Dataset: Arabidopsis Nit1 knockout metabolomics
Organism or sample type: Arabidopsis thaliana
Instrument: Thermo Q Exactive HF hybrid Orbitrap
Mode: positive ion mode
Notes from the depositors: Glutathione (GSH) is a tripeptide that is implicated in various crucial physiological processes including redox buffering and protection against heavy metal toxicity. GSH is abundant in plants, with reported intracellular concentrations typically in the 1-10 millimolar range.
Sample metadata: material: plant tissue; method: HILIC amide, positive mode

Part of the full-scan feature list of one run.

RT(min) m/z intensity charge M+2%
7.42 305.121 5.9e6 1 -
7.42 219.017 2.7e6 - -
7.42 405.116 2.5e6 - -
7.42 242.042 1.7e6 - -
7.42 246.020 1.4e6 - -
7.42 319.079 1.3e6 - -
7.43 553.180 2.4e6 1 -
7.43 359.085 1.6e6 - -
7.43 350.086 1.6e6 1 -
7.43 219.010 1.1e6 - -
7.44 221.031 5.7e6 - -
7.44 127.039 4.2e6 - -
7.44 383.116 3.3e6 - -
7.44 219.014 3.1e6 - -
7.44 130.050 3.0e6 1 -
7.44 249.037 2.2e6 - -
7.44 145.050 6.0e6 1 -
7.44 116.071 4.5e6 - -
7.44 124.087 4.2e6 - -
7.44 244.079 4.2e6 1 -
7.44 85.029 4.1e6 - -
7.44 356.157 3.9e6 1 -
7.44 200.032 1.7e6 - -
7.44 84.045 1.5e6 - -
7.44 519.148 1.4e6 - -
7.44 184.058 1.2e6 - -
7.45 72.044 3.5e6 - -
7.45 201.171 2.5e6 - -
7.45 163.060 2.5e6 1 -
7.45 289.986 1.4e6 - -
7.46 214.075 9.0e6 1 5
7.46 236.056 4.0e6 - -
7.46 274.012 2.5e6 - -
7.47 134.081 4.0e6 1 -
7.47 394.201 1.8e6 - -
7.47 319.100 7.9e6 1 3
7.47 100.076 5.8e6 - -
7.47 158.027 4.2e6 - -
7.48 216.086 3.7e6 - -
7.48 141.000 1.4e6 - -
7.49 74.097 3.5e6 - -
7.50 401.049 2.3e6 - -
7.50 199.181 1.7e6 - -
7.51 277.122 4.5e6 1 -
7.51 553.180 3.5e6 1 -
7.51 339.048 2.9e6 1 -
7.51 147.090 2.4e6 - -
7.51 237.087 2.2e6 - -
7.51 527.984 2.0e6 1 25
7.51 512.010 2.0e6 1 23
7.51 537.206 1.9e6 1 -
7.51 380.119 1.7e6 - -
7.51 323.074 1.6e6 1 -
7.51 86.060 1.4e6 - -
7.51 188.128 1.3e6 - -
7.51 385.075 1.1e6 - -
7.51 490.028 8.1e6 1 19
7.51 353.171 7.8e6 1 -
7.51 145.050 7.0e6 - -
7.51 246.134 6.1e6 1 -
7.51 85.029 4.7e6 1 -
7.51 142.069 4.6e6 - -
7.51 233.150 4.4e6 1 -
7.51 158.081 4.1e6 1 -
7.51 410.071 3.6e6 1 14
7.51 240.127 3.2e6 1 -
7.51 286.150 2.8e6 1 -
7.51 196.064 2.6e6 - -
7.51 474.054 2.5e6 1 10
7.51 314.145 2.5e6 - -
7.51 394.097 2.3e6 1 -
7.51 245.150 2.0e6 - -
7.51 204.087 1.9e6 - -
7.51 139.039 1.8e6 - -
7.51 515.224 1.8e6 1 -
7.51 97.029 1.8e6 - -
7.51 310.129 1.8e6 - -
7.51 96.081 1.7e6 - -
7.51 97.089 1.5e6 - -
7.51 219.134 1.5e6 - -
7.51 339.093 1.4e6 - -
7.51 318.119 1.4e6 - -
7.51 284.062 1.3e6 - -
7.51 497.130 1.3e6 - -
7.51 472.200 1.2e6 1 -
7.51 176.092 1.2e6 - -
7.51 192.051 1.2e6 - -
7.51 203.139 1.1e6 - -
7.51 346.150 1.0e6 - -
7.52 378.140 2.8e6 1 -
7.52 120.066 2.4e6 - -
7.52 102.055 2.3e6 - -
7.52 315.134 1.2e6 1 -
7.52 160.043 1.2e6 - -
7.53 98.060 4.8e6 1 -
7.53 510.182 1.4e6 1 -
7.53 100.076 5.4e6 - -
7.53 280.176 5.2e6 1 -
7.53 531.112 1.2e6 - -
7.53 217.119 1.0e6 - -
7.54 399.069 8.8e6 1 5
7.54 349.090 8.1e6 1 6
7.54 182.081 7.2e6 1 -
7.54 133.117 6.7e6 - -
7.54 160.079 6.2e6 1 -
7.54 249.037 5.7e6 - -
7.54 383.095 3.9e6 1 6
7.54 146.165 3.6e6 1 -
7.54 299.056 3.6e6 1 14
7.54 391.127 2.3e6 - -
7.54 133.110 1.3e6 - -
7.54 89.107 1.1e6 - -
7.55 203.223 2.5e6 - -
7.55 220.064 1.6e6 1 -
7.55 375.153 1.3e6 - -
7.56 250.015 4.6e6 - -
7.56 333.116 4.4e6 1 -
7.56 258.114 4.4e6 - -
7.56 321.037 1.8e6 - -
7.56 496.036 1.0e6 - -
7.56 497.994 3.4e6 - -
7.56 154.095 3.4e6 - -
7.56 236.132 2.9e6 1 -
7.56 64.016 2.4e6 - -
7.56 263.137 1.6e6 - -
7.57 162.050 8.7e6 1 -
7.58 64.016 7.5e6 - -
7.58 158.964 4.0e6 - -
7.58 184.040 2.4e6 - -
7.58 617.995 1.7e6 - -
7.58 116.066 1.6e6 - -
7.58 228.022 1.3e6 - -
7.58 296.010 1.2e6 - -
7.58 268.962 1.1e6 - -
7.59 70.065 7.6e6 - -
7.59 362.071 6.2e6 1 7
7.59 550.008 5.8e6 1 11
7.59 225.035 3.0e6 - -
7.59 242.986 2.7e6 - -
7.59 324.010 2.5e6 - -
7.59 200.975 2.4e6 - -
7.59 348.055 1.4e6 - -
7.59 369.113 1.2e6 - -
7.59 177.156 8.0e6 - -
7.59 178.993 6.8e6 1 -
7.59 195.024 1.8e6 - -
7.59 271.040 1.4e6 - -
7.59 200.018 1.4e6 - -
7.59 237.121 1.3e6 - -
7.59 150.998 1.2e6 - -
7.59 619.065 1.1e6 - -
7.60 221.003 9.2e6 1 -
7.60 484.015 8.7e6 - -
7.60 72.081 6.1e6 - -
7.60 319.100 5.3e6 1 -
7.60 468.004 4.6e6 1 12
7.60 180.074 2.0e6 - -
7.60 274.090 1.8e6 - -
7.60 218.028 1.6e6 - -
7.60 366.066 1.5e6 - -
7.61 138.053 6.9e6 1 -
7.61 331.100 3.8e6 - -
7.61 276.003 2.9e6 - -
7.61 240.050 2.7e6 - -
7.61 446.022 1.9e6 - -
7.61 182.079 1.3e6 - -
7.61 424.040 1.1e6 - -
7.61 236.072 4.0e6 1 -
7.61 168.045 2.4e6 - -
7.61 154.168 2.3e6 - -
7.62 87.044 6.0e6 - -
7.62 192.030 2.7e6 - -
7.63 213.037 6.4e6 1 -
7.63 153.158 4.3e6 - -
7.63 116.066 4.0e6 - -
7.63 439.059 2.6e6 - -
7.63 116.063 1.2e6 - -
7.63 441.067 1.1e6 - -
7.63 128.053 1.0e6 - -
7.63 130.086 6.2e6 1 -
7.63 440.051 2.2e6 - -
7.63 118.075 2.2e6 - -
7.63 553.119 1.2e6 - -
7.63 69.034 1.1e6 - -
7.64 87.044 6.7e6 - -
7.64 275.067 5.0e6 - -
7.64 240.084 4.7e6 1 -
7.64 211.069 3.0e6 - -
7.64 693.072 2.6e6 - -
7.64 289.090 1.5e6 - -
7.64 130.032 1.4e6 - -
7.64 235.069 1.3e6 - -
7.64 330.116 1.2e6 - -
7.64 217.051 1.1e6 - -
7.64 413.069 1.1e6 - -
7.64 250.015 7.9e6 1 11
7.64 243.048 7.6e6 1 42
7.64 132.048 7.3e6 - -
7.64 244.079 6.0e6 - -
7.64 375.153 5.1e6 1 -
7.64 445.092 4.4e6 1 -
7.64 210.037 3.4e6 - -
7.64 349.111 2.2e6 - -
7.64 118.032 2.1e6 - -
7.64 257.063 2.0e6 - -
7.64 205.068 1.9e6 - -
7.64 347.095 1.8e6 1 -
7.64 485.018 1.7e6 - -
7.64 316.083 1.5e6 - -
7.64 319.129 1.1e6 - -
7.65 162.058 8.8e6 - -
7.65 178.036 8.0e6 - -
7.65 100.076 7.1e6 - -
7.65 315.122 4.3e6 1 41
7.65 85.029 4.0e6 - -
7.65 344.084 3.9e6 1 -
7.65 170.048 3.6e6 - -
7.65 182.030 3.3e6 - -
7.65 342.176 3.2e6 - -
7.65 286.140 1.8e6 - -
7.65 97.029 1.8e6 - -
7.65 199.022 1.7e6 - -
7.65 238.092 1.4e6 - -
7.65 188.055 1.4e6 - -
7.65 148.043 1.3e6 - -
7.65 137.081 1.2e6 - -
7.65 298.115 1.1e6 - -
7.65 190.071 1.0e6 - -
7.65 223.064 1.0e6 - -
7.66 86.060 6.2e6 1 -
7.66 316.161 5.7e6 1 -
7.66 145.050 3.8e6 - -
7.66 218.102 2.9e6 - -
7.66 218.046 2.3e6 - -
7.66 114.037 2.1e6 - -
7.66 127.039 2.1e6 - -
7.66 324.094 1.8e6 - -
7.66 101.060 1.8e6 - -
7.66 257.117 1.7e6 - -
7.66 375.090 1.6e6 - -
7.66 368.078 1.3e6 - -
7.66 225.076 1.1e6 - -
7.67 80.277 2.4e6 - -
7.67 163.060 2.0e6 - -
7.67 128.071 1.6e6 - -
7.67 299.134 1.4e6 - -
7.67 80.279 1.3e6 - -
7.68 175.140 6.4e6 - -
7.68 263.074 6.3e6 - -
7.68 219.027 5.0e6 - -
7.68 224.077 2.1e6 - -
7.68 390.137 1.5e6 - -
7.68 512.207 1.5e6 - -
7.68 131.129 1.4e6 - -
7.68 177.087 1.3e6 - -
7.68 316.137 1.1e6 - -
7.68 221.063 1.1e6 - -
7.68 337.090 7.8e6 1 8
7.68 154.156 2.8e6 - -
7.68 66.116 2.6e6 - -
7.68 209.019 1.9e6 - -
7.68 225.085 1.8e6 - -
7.68 177.123 1.1e6 - -
7.69 227.139 9.2e6 1 -
7.69 160.097 8.9e6 - -
7.69 187.037 6.3e6 - -
7.69 124.039 5.8e6 1 -
7.69 113.000 2.8e6 - -
7.69 163.133 2.4e6 - -
7.69 263.056 2.4e6 - -
7.69 291.051 1.3e6 - -
7.69 245.006 1.0e6 - -
7.70 469.182 8.9e6 1 -
7.70 491.164 4.8e6 1 -
7.70 74.097 4.2e6 - -
7.70 161.038 1.2e6 - -
7.70 385.117 8.4e6 1 -
7.70 272.134 7.4e6 1 -
7.70 423.073 6.4e6 1 9
7.70 300.166 6.3e6 1 -
7.70 255.108 4.2e6 1 -
7.70 302.135 4.2e6 1 -
7.70 430.174 2.3e6 - -
7.70 352.224 2.2e6 1 -
7.70 159.077 2.0e6 - -
7.70 531.190 1.7e6 - -
7.70 190.108 1.6e6 - -
7.70 507.138 1.6e6 - -
7.70 143.082 1.4e6 - -
7.71 175.108 4.8e6 1 -
7.71 261.116 4.1e6 - -
7.71 305.142 1.9e6 - -
7.71 193.071 1.5e6 - -
7.71 255.145 1.3e6 - -
7.71 217.089 2.5e6 - -
7.71 210.097 2.0e6 - -
7.72 333.116 6.6e6 1 -
7.72 213.124 5.9e6 1 -
7.72 228.171 4.9e6 1 -
7.72 154.098 3.8e6 1 -
7.72 219.134 3.7e6 1 -
7.72 349.090 3.5e6 1 7
7.72 328.161 3.3e6 1 -
7.72 388.182 2.0e6 1 -
7.72 240.207 1.4e6 1 -
7.72 279.048 1.2e6 - -
7.72 176.128 1.1e6 - -
7.73 325.140 7.5e6 1 -
7.73 206.103 2.0e6 - -
7.74 102.128 1.1e6 - -
7.74 341.085 1.3e6 - -
7.75 98.060 6.7e6 1 -
7.75 141.066 1.8e6 - -
7.75 335.164 1.6e6 - -
7.75 227.064 1.2e6 - -
7.75 205.082 1.1e6 - -
7.75 243.038 1.0e6 - -
7.76 444.223 1.2e6 1 -
7.76 203.053 1.2e6 - -
7.76 205.119 7.4e6 1 -
7.76 194.103 4.1e6 1 -
7.76 190.144 3.6e6 1 -
7.76 363.167 2.9e6 1 -
7.76 337.140 1.4e6 1 -
7.76 252.108 1.3e6 1 -
7.76 164.092 1.2e6 - -
7.76 185.165 1.2e6 - -
7.76 191.121 1.1e6 - -
7.77 224.077 6.6e6 1 -
7.77 310.078 5.6e6 1 7
7.77 234.043 1.8e6 - -
7.77 365.086 1.8e6 1 -
7.77 238.129 1.4e6 1 14
7.77 352.147 1.2e6 - -
7.77 103.039 1.1e6 - -
7.78 272.124 1.2e6 - -
7.78 400.147 1.2e6 - -
7.78 202.071 1.2e6 - -
7.78 554.128 1.1e6 1 -
7.79 162.113 4.4e6 1 -
7.79 118.065 1.8e6 - -
7.79 114.055 1.4e6 - -
7.79 176.056 5.2e6 1 -
7.79 231.171 4.8e6 1 -
7.79 104.071 3.6e6 1 -
7.79 198.038 3.2e6 - -
7.79 214.012 3.0e6 - -
7.79 81.045 1.4e6 - -
7.80 132.066 6.1e6 1 -
7.80 74.097 3.6e6 - -
7.81 220.118 6.5e6 1 -
7.81 124.039 5.6e6 - -
7.81 445.157 2.6e6 1 -
7.81 335.132 2.6e6 - -
7.81 351.105 1.5e6 - -
7.81 233.059 1.3e6 - -
7.82 449.106 4.0e6 1 -
7.82 187.108 3.1e6 - -
7.82 433.132 2.8e6 1 -
7.82 252.090 1.7e6 - -
7.82 254.070 1.4e6 - -
7.82 280.067 1.0e6 - -
7.83 100.076 7.3e6 - -
7.83 129.066 1.7e6 - -
7.83 428.177 8.3e6 1 6
7.83 403.198 2.3e6 1 -
7.84 295.140 4.7e6 1 -
7.84 235.111 3.8e6 - -
7.84 352.223 3.6e6 1 -
7.84 67.523 2.6e6 - -
7.84 243.182 2.2e6 1 -
7.84 323.164 2.0e6 1 -
7.84 67.524 1.6e6 - -
7.84 194.154 1.3e6 - -
7.84 137.081 1.1e6 - -
7.84 214.107 1.0e6 - -
7.85 102.128 1.2e6 - -
7.86 561.288 1.3e6 1 -
7.86 120.065 1.3e6 - -
7.86 100.076 7.0e6 - -
7.86 261.108 5.4e6 1 -
7.86 148.097 4.8e6 1 -
7.86 516.231 4.0e6 1 -
7.86 118.086 3.9e6 - -
7.86 86.060 3.6e6 - -
7.86 554.187 2.0e6 1 -
7.86 538.213 1.6e6 1 -
7.86 294.101 1.5e6 - -
7.86 64.019 1.4e6 - -
7.86 360.133 1.3e6 1 -
7.87 321.116 5.6e6 1 -
7.87 120.066 5.5e6 - -
7.87 169.097 4.7e6 1 -
7.87 337.090 3.8e6 - -
7.87 236.113 3.7e6 1 -
7.87 349.111 2.3e6 1 -
7.87 365.085 2.2e6 1 -
7.87 245.150 2.1e6 1 -
7.87 175.108 2.1e6 - -
7.87 247.093 1.7e6 1 -
